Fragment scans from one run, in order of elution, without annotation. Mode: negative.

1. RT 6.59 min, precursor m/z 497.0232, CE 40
strong (>30%): 476.9938 456.9986 436.9946 416.9863 396.9915 376.9857 352.9964 332.9948 312.9902 302.9858 292.9841 264.9878 218.2216
medium (5-30%): 299.2227 284.9951 218.1970 178.9914 78.9578

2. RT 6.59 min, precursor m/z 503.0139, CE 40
strong (>30%): 503.0063 435.2522 267.2327
medium (5-30%): 482.9933 462.9915 442.9967 422.9904 402.9785 382.9962 374.9861 358.9949 338.9925 326.9876 290.9861 252.9888 240.9881 110.9836 92.9944

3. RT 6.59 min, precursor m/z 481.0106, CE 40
strong (>30%): 461.0063 440.9876 420.9842 400.9841 380.9803 360.9920 352.9840 337.0038 328.9832 317.0006 314.9852 296.9965 290.9860 276.9899 272.9989 264.9891 253.2178 240.9892

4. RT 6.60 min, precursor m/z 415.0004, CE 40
strong (>30%): 414.9944 394.9949 374.9868 354.9810 334.9863 326.9833 314.9837 240.9883
medium (5-30%): 346.9939 328.9769 306.9828 290.9868 288.9905 286.9939 278.9835 268.9830 266.9865 238.9926

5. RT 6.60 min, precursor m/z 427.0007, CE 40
strong (>30%): 426.9974 407.0004 386.9961 366.9798 346.9888 326.9843 290.9821
medium (5-30%): 358.9952 342.9799 340.9858 338.9871 322.9927 318.9769 300.9918 282.9998 271.0014 252.9891 112.9847

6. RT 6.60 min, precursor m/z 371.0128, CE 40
strong (>30%): 350.9830 330.9769 310.9912 304.9821 302.9833 290.9834 266.9849 264.9872 262.9929 217.8720 216.9889 214.9919
medium (5-30%): 322.9925 286.9921 270.9979 244.9830 242.9857 92.9946

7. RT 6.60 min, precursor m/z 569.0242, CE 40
strong (>30%): 425.0054 404.9955 384.9859 364.9818 314.9832 218.0683
medium (5-30%): 549.0155 529.0131 509.0078 445.0085 428.9874 374.9955 360.9922 334.9930 288.9886 276.9900 266.9862 92.9945

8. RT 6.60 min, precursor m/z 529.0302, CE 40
strong (>30%): 509.0091 488.9986 448.9939 428.9807 408.9879 385.0060 364.9919 344.9961 324.9903 314.9862 304.9840 296.9972 276.9883 218.1090
medium (5-30%): 405.0113 360.9909 325.0276 218.0833

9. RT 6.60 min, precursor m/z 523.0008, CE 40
strong (>30%): 503.0013 462.9932 455.2428 378.9767 295.2627 287.2218
medium (5-30%): 482.9936 442.9879 422.9881 398.9844 328.9844 326.9877 309.9836 302.9863 290.9847 270.9997 112.9846 78.9578

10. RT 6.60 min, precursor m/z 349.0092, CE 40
strong (>30%): 328.9793 308.9957 288.9875 268.9815 217.8847
medium (5-30%): 329.9842 300.9860 284.9933 282.9773 280.9793 278.9829 264.9872 260.9934 252.9873 240.9880 238.9892 216.9890 202.9898

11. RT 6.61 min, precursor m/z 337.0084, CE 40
strong (>30%): 316.9788 296.9962 276.9876 266.9856 256.9818
medium (5-30%): 288.9890 270.9818 268.9808 248.9951 240.9888 228.9883 220.9836 218.1161 204.9891 200.8793 154.9917 116.9948 92.9945

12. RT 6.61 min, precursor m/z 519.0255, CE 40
strong (>30%): 375.0042 354.9974 334.9922 314.9858 219.8743 134.0458 78.9577
medium (5-30%): 499.0054 478.9942 458.9962 438.9911 418.9899 398.9904 395.0133 350.9861 264.9893 248.0963 219.8479

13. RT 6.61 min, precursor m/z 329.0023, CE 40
strong (>30%): 308.9961 288.9881 268.9827 240.9883 90.9321
medium (5-30%): 300.9892 280.9819 278.9847 260.9946 252.9886 248.9967 242.9861 202.9920 192.9280 146.9221 130.9430 116.9947 115.9195

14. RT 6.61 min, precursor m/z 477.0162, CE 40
strong (>30%): 457.0078 436.9901 416.9914 396.9868 388.9870 376.9823 373.0057 356.9961 336.9889 330.9818 326.9865 312.9914 308.9950 302.9858 288.9886 264.9891 252.9868 240.9892

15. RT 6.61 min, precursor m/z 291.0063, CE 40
strong (>30%): 271.0018 270.9790 250.9929 242.9834 240.9886 230.9864 222.9997 204.9887 202.9917 186.9980 162.9976 154.9916 92.9945
medium (5-30%): 220.9835 207.0042 166.9929 152.9949 112.9842

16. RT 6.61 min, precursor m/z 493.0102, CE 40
strong (>30%): 452.9883 432.9891 412.9924 392.9774 344.9408 267.2328 219.1019
medium (5-30%): 472.9907 372.9919 364.9843 326.9876 324.9916 288.9883 270.9219 252.9879 227.2012 152.9950 78.9578

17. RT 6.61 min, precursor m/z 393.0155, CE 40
strong (>30%): 372.9903 352.9799 332.9951 312.9891 292.9805 264.9873
medium (5-30%): 306.9792 304.9860 302.9851 284.9956 278.9858 276.9898 266.9850 256.9841 240.9887 216.9886 112.9842 68.9944

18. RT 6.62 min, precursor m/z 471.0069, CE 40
strong (>30%): 471.0046 450.9889 430.9926 410.9843 390.9816 370.9925 314.9870 218.8490 130.9431
medium (5-30%): 364.9838 350.9912 342.9859 326.9874 285.2080 278.9865 240.9890 115.9194 112.9844

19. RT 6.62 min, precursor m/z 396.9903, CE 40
strong (>30%): 396.9880 376.9810 356.9848 290.9854 288.9878 240.9881
medium (5-30%): 336.9873 328.9805 316.9876 308.9955 296.9957 272.9951 268.9814 228.2042 218.2204 192.9271 146.9223 90.9322

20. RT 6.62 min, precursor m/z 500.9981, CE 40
strong (>30%): 481.0008 460.9958 440.9877 420.9964 400.9905 396.9903 376.9845 360.9910 357.0170 356.9785 337.0089 328.9841 317.0025 296.9953 290.9863 276.9889 218.2159
medium (5-30%): 314.9872

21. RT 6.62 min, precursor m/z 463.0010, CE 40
strong (>30%): 295.2640
weak (<5%): 185.0208 110.9839 78.9578

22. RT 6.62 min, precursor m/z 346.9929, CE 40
strong (>30%): 346.9907 326.9837 306.9776 278.9835 240.9883
medium (5-30%): 318.9793 298.9892 286.9902 266.9870 258.9979 246.9993 238.9913 228.9873 222.9982 190.9901 116.9941
weak (<5%): 276.9856 218.9852

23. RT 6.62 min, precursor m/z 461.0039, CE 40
strong (>30%): 440.9867 420.9854 400.9804 380.9814 352.9825 314.9873 217.8313
medium (5-30%): 360.9945 340.9873 336.9953 332.9939 316.9855 312.9901 296.9954 276.9901 264.9900 240.9889 112.9844

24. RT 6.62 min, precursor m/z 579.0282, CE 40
strong (>30%): 579.0231 435.0070 414.9964 394.9945 374.9869 354.9806 346.9917 326.9862 315.0079 306.9179 294.9983 288.9900 276.9906 238.9314 112.9845 102.9556
medium (5-30%): 335.0098 78.9576

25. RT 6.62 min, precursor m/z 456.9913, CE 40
strong (>30%): 436.9926 416.9849 396.9891 376.9820 288.2259 287.2216
medium (5-30%): 356.9950 352.9865 330.9832 326.9860 302.9872 290.9865 289.2285 288.9871 266.9847 252.9902 240.9894 78.9577

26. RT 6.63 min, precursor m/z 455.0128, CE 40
strong (>30%): 287.2226
medium (5-30%): 455.0095 434.9975 374.9845 330.9996 310.9913 290.9851 285.2073 269.2118
weak (<5%): 414.9835 394.9868 354.9769 326.9856 185.0213 143.1066 113.0955 110.9841 78.9578

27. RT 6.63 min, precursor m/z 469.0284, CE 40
strong (>30%): 448.9942 428.9810 408.9894 388.9820 368.9902 345.0144 340.9863 325.0052 305.0036 302.9860 300.9894 284.9949 278.9858 264.9884 219.7720
medium (5-30%): 348.9917 219.7993 112.9841

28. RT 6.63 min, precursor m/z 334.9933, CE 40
strong (>30%): 334.9911 314.9838 294.9773 266.9847 228.9885 130.9428 115.9195
medium (5-30%): 274.9914 267.1028 264.9891 246.9993 244.9837 226.9899 223.1122 216.9881 190.9922 178.9917 100.9325

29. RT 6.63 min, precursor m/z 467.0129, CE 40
strong (>30%): 446.9931 426.9892 406.9876 386.9912 366.9859 358.9948 340.9858 338.9887 322.9910 302.9845 298.9946 298.2740 296.2678 290.9848 266.9869 252.9892
medium (5-30%): 278.9869 92.9945

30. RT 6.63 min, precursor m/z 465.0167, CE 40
strong (>30%): 296.2672
medium (5-30%): 297.2699 295.2639
weak (<5%): 267.2328 185.0212 110.9840 78.9578

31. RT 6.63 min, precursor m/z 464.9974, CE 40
strong (>30%): 296.2675
medium (5-30%): 297.2702 295.2639 267.2329
weak (<5%): 464.9957 185.0210 110.9839 78.9577

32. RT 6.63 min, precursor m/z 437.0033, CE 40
strong (>30%): 437.0059 416.9872 376.9830 268.2362
medium (5-30%): 418.9609 396.9927 356.9955 336.9884 293.0038 290.9835 288.9886 272.9962 269.2401 267.2328 266.9861 252.9890 216.9887 78.9579

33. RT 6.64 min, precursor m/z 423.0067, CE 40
strong (>30%): 402.9853 382.9885 362.9838 342.9780 318.9998 314.9842 298.9917 278.9855 255.2323 254.2201 218.1580 78.9579
medium (5-30%): 316.9843 294.9992 276.9888 274.9933 266.9863 218.1309

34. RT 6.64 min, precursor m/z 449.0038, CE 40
strong (>30%): 428.9836 408.9871 388.9824 368.9842 348.9879 340.9802 305.0012 302.9839 300.9879 284.9953 281.2482 278.9868 264.9877 252.9902 240.9894 220.1644
medium (5-30%): 314.9861 78.9579

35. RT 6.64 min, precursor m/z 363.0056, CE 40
strong (>30%): 342.9821 322.9912 302.9839 158.9772
medium (5-30%): 314.9853 294.9788 282.9993 278.9868 274.9932 266.9843 262.9914 256.9829 252.9898 246.9984 228.9887 226.9658 190.9925 130.9821

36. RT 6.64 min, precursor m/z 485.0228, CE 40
strong (>30%): 464.9894 444.9956 424.9849 404.9902 384.9921 376.9859 364.9875 360.9915 340.9789 338.9875 326.9881 320.9993 318.9823 300.9895 290.9867 287.2237 252.9891 240.9895

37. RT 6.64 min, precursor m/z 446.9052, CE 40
strong (>30%): 242.9436 174.9553 146.9599
medium (5-30%): 426.9893 406.9943 386.9871 366.9885 346.9920 340.9810 338.9871 326.9910 302.9871 298.9913 290.9853 288.9883 283.0001 252.9893 228.9890

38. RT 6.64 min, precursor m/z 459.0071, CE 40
strong (>30%): 438.9851 418.9862 398.9923 378.9893 374.9856 358.9865 354.9822 352.9844 350.9886 338.9828 330.9828 302.9838 288.9881 266.9838 264.9895
medium (5-30%): 370.9893 290.9858 68.9945

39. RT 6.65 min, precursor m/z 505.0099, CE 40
strong (>30%): 380.9939 360.9864 340.9815 290.9855 219.2479
medium (5-30%): 484.9973 464.9946 444.9908 424.9881 404.9871 401.0022 376.9844 358.9871 288.9889 268.2365 267.2327 264.9886 152.9950

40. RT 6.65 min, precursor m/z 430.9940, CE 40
strong (>30%): 430.9905 410.9899 390.9875 370.9902 350.9854 330.9782 218.0474
medium (5-30%): 342.9851 340.9842 326.9880 314.9870 306.9828 302.9836 278.9852 266.9861 264.9887 240.9893 78.9578

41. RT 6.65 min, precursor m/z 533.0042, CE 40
strong (>30%): 464.2847 296.2672 295.2633 217.8679
medium (5-30%): 533.0108 465.2867 452.9987 433.0000 368.9796 349.0074 340.9818 329.0007 308.9960 302.9876 297.2709 290.9867 288.9875 78.9577

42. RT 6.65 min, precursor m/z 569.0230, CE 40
strong (>30%): 549.0141 445.0081 425.0027 404.9948 384.9892 364.9810 218.2458 218.2184
medium (5-30%): 529.0038 508.9969 488.9866 468.9894 448.9865 400.9825 334.9918 334.2865 314.9874 312.9916

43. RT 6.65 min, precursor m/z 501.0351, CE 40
strong (>30%): 480.9970 460.9963 440.9861 400.9924 357.0155 356.9772 337.0080 317.0040 296.9946 290.9854 276.9886 217.9389
medium (5-30%): 420.9851 396.9919 376.9822 328.9819 326.9838 240.9880

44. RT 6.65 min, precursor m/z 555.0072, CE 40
strong (>30%): 555.0108 430.9943 410.9857 390.9807 340.9851 268.2363 267.2327 152.9947 78.9577
medium (5-30%): 535.0065 494.9949 454.9853 421.2375 406.9063 338.9864 314.9850 302.9889 112.9844

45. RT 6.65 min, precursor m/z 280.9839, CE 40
strong (>30%): 280.9839 260.9995 240.9882
medium (5-30%): 252.9881 232.9828 221.0031 219.8411 216.9888 204.9886 200.9950 166.9913 116.9944 96.9589
weak (<5%): 214.9920 213.1481 212.9947 194.9864 130.9915

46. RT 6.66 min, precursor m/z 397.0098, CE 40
strong (>30%): 376.9801 356.9843 336.9884 328.9792 316.9887 290.9850 288.9887 240.9887 192.9284 90.9322
medium (5-30%): 308.9956 306.9819 296.9948 276.9902 268.9845 146.9221 112.9845 68.9946

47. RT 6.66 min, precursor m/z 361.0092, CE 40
strong (>30%): 340.9796 320.9961 300.9885 280.9818 252.9883
medium (5-30%): 344.9559 294.9773 292.9813 290.9842 272.9951 266.9827 264.9870 254.9834 244.9803 233.0009 228.9863 219.1823 112.9835

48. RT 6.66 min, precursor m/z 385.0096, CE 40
strong (>30%): 112.9844
medium (5-30%): 364.9813 344.9774 324.9874 316.9794 278.9847 276.9876 248.9597 180.9724
weak (<5%): 304.9874 296.9955 281.0009 266.9860 240.9888 236.9960 228.9885 216.9888 92.9945

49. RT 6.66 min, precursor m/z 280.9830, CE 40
strong (>30%): 260.9987 240.9879
medium (5-30%): 252.9879 232.9820 231.0055 221.0022 220.0390 216.9884 212.9973 204.9892 200.9965 194.9864 190.9920 166.9921 164.9952 130.9915 116.9943 96.9586

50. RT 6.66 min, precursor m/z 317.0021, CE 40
strong (>30%): 112.9845
medium (5-30%): 296.9962 276.9880 266.9858 256.9819 180.9722
weak (<5%): 248.9921 248.9615 228.9879 218.2749

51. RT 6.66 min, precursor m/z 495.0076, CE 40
strong (>30%): 495.0032 475.0039 454.9973 434.9892 414.9863 302.9845 267.2321 217.7989 112.9841
medium (5-30%): 394.9897 374.9878 370.9932 350.9836 346.9395 338.9868 326.9846 322.9898 264.9875

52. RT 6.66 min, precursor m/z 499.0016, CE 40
strong (>30%): 499.0071 479.0082 459.0027 438.9928 398.9945 334.9944 314.9855 290.9877 264.9893 218.2498 112.9845
medium (5-30%): 418.9946 378.9844 355.0001 350.9872 302.9869 228.9892 218.2115

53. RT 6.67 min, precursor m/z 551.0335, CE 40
strong (>30%): 407.0161 387.0025 366.9977 346.9912 340.9832 326.9864
medium (5-30%): 531.0093 511.0047 491.0042 450.9961 430.9949 390.9857 338.9854 290.9874 276.9883 228.9887 221.2038 92.9946

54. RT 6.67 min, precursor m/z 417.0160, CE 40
strong (>30%): 396.9886 376.9808 356.9862 336.9902 328.9800 316.9813 290.9848 288.9867 252.9877 240.9879
medium (5-30%): 348.9940 326.9886 308.9954 272.9966 266.9865 248.9962 228.9898 216.9894

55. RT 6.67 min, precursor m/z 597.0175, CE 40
strong (>30%): 597.0150 473.0063 452.9954 432.9902 392.9776 373.0091 364.9850 352.9987 332.9957 326.9865 314.9874 312.9907 276.9872 220.1622
medium (5-30%): 412.9823 346.9940 284.9943 228.9884

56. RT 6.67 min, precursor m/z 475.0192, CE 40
strong (>30%): 454.9926 434.9893 414.9836 394.9949 374.9859 354.9840 326.9866 302.9859 290.9886
medium (5-30%): 368.9784 366.9853 346.9930 338.9897 334.9957 288.9914 252.9892 92.9944 68.9945

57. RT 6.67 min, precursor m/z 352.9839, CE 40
strong (>30%): 352.9805 312.9875 266.9857
medium (5-30%): 332.9821 304.9854 302.9873 292.9811 284.9961 264.9878 252.9892 248.9959 228.9883 216.9885 204.9886 148.9554 146.9377 102.9476 96.9589

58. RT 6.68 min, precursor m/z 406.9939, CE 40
strong (>30%): 406.9965 386.9881 366.9802 346.9907 326.9841 152.9947
medium (5-30%): 338.9891 318.9765 316.9849 302.9866 300.9901 290.9840 276.9892 252.9888 250.9943 240.9892 92.9944 78.9579

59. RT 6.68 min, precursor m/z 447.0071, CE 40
strong (>30%): 242.9431 174.9549 146.9600
medium (5-30%): 426.9843 406.9801 386.9872 366.9805 346.9854 340.9851 338.9842 326.9892 302.9867 300.9898 298.9899 290.9844 282.9979 252.9895 250.9925

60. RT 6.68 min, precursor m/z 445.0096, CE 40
strong (>30%): 424.9931 404.9843 384.9842 364.9813 344.9936 331.1528 290.9853 219.8037
medium (5-30%): 376.9865 324.9910 318.9824 314.9848 300.9901 288.9899 252.9890 240.9889 112.9845 104.9528

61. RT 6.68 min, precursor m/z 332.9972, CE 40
strong (>30%): 312.9878 292.9795 284.9955 272.9966 266.9856 264.9881 252.9880 216.9887
medium (5-30%): 304.9826 248.9947 244.9826 228.9875 226.9918 217.7639 178.9911 116.9943 112.9841 68.9947

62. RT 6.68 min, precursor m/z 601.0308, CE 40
strong (>30%): 457.0073 437.0013 416.9945 396.9889 376.9820 326.9862 296.2671 295.2630 227.2012 78.9576
medium (5-30%): 464.2856 458.9228 290.9837 152.9939 146.9217 115.9188 112.9835 68.9944

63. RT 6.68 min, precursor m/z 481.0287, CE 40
strong (>30%): 461.0003 440.9891 420.9879 400.9833 380.9868 352.9837 340.9834 314.9862 312.9911 296.9953 290.9867 276.9888 272.9951 264.9887 253.2156 240.9858 218.8111 218.7847

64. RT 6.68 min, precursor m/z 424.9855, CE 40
strong (>30%): 404.9921 384.9888 364.9814 360.9930 344.9945 324.9892 318.9813 227.2012 219.0831
medium (5-30%): 338.9883 316.9847 314.9856 296.9951 290.9865 276.9904 256.2371 240.9892 239.1649

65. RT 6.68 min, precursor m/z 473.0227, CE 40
strong (>30%): 452.9938 432.9851 412.9903 392.9777 372.9933 364.9816 348.9875 328.9807 324.9930
medium (5-30%): 368.9927 352.9873 326.9868 314.9881 304.9837 278.9854 276.9895 240.9886 200.8799

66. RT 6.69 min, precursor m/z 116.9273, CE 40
strong (>30%): 116.9276
medium (5-30%): 99.9246
weak (<5%): 100.9246

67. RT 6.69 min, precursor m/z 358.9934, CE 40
strong (>30%): 358.9921 342.9614
medium (5-30%): 338.9840 318.9766 298.9922 290.9843 284.9740 268.9418 254.9855 252.9878 250.9918 240.9886 219.1243 74.9893
weak (<5%): 288.9894 278.9865 270.9981 202.9910

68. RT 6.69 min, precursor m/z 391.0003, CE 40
strong (>30%): 370.9897 350.9841 330.9781 302.9852 286.9912 266.9853 264.9878
medium (5-30%): 358.9933 340.9863 322.9919 310.9931 304.9853 290.9903 262.9933 254.9873 252.9896 216.9876 214.9929

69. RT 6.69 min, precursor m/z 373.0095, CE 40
strong (>30%): 357.0145 352.9808 332.9934 312.9888 292.9810 266.9865 264.9884 228.9886 216.9886
medium (5-30%): 324.9918 304.9802 302.9841 284.9961 269.0014 248.9955 225.0077 208.9763 174.9547

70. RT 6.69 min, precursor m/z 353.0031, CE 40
strong (>30%): 332.9828 312.9875 292.9805 266.9854 264.9875 216.9884 102.9475
medium (5-30%): 304.9865 302.9859 284.9950 248.9955 228.9885 220.1817 218.8672 148.9564 146.9373 116.9942 96.9586

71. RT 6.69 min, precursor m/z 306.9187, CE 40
strong (>30%): 286.9895 266.9844 102.9555
medium (5-30%): 278.9842 258.9988 256.9836 247.0006 240.9887 239.1285 238.9918 226.9919 219.1784 218.9873 216.9890 195.1378 190.9917 112.9843 92.9945

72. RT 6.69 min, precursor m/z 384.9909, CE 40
strong (>30%): 112.9843
medium (5-30%): 384.9887 364.9811 344.9844 324.9874 304.9810 278.9846 276.9883 248.9601 180.9722
weak (<5%): 316.9791 296.9953 266.9862 260.9958 240.9888 228.9881 219.1744 216.9895

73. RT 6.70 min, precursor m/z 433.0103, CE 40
strong (>30%): 412.9897 392.9835 372.9872 352.9806 284.9734 268.9432
medium (5-30%): 364.9841 332.9940 312.9911 308.9963 306.9770 304.9851 302.9869 288.9910 278.9860 276.9902 256.9836 240.9886

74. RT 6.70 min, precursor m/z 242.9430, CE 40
strong (>30%): 174.9551 146.9601
medium (5-30%): 202.9919 118.9650
weak (<5%): 225.1493 223.0015 222.9794 218.9960 218.9689 194.9867 160.9754 92.9943

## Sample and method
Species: Edwardsiella tarda
Instrument: Agilent 6470A
This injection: material: Bacterial cells; treatment: control (no arginine); strain: ATCC 15947; time: 5 h; medium: M9 minimal medium; chromatography: Normal phase; Agilent ZORBAX Eclipse Plus C18 (100 x 2.1 mm, 3.5 µm)
Data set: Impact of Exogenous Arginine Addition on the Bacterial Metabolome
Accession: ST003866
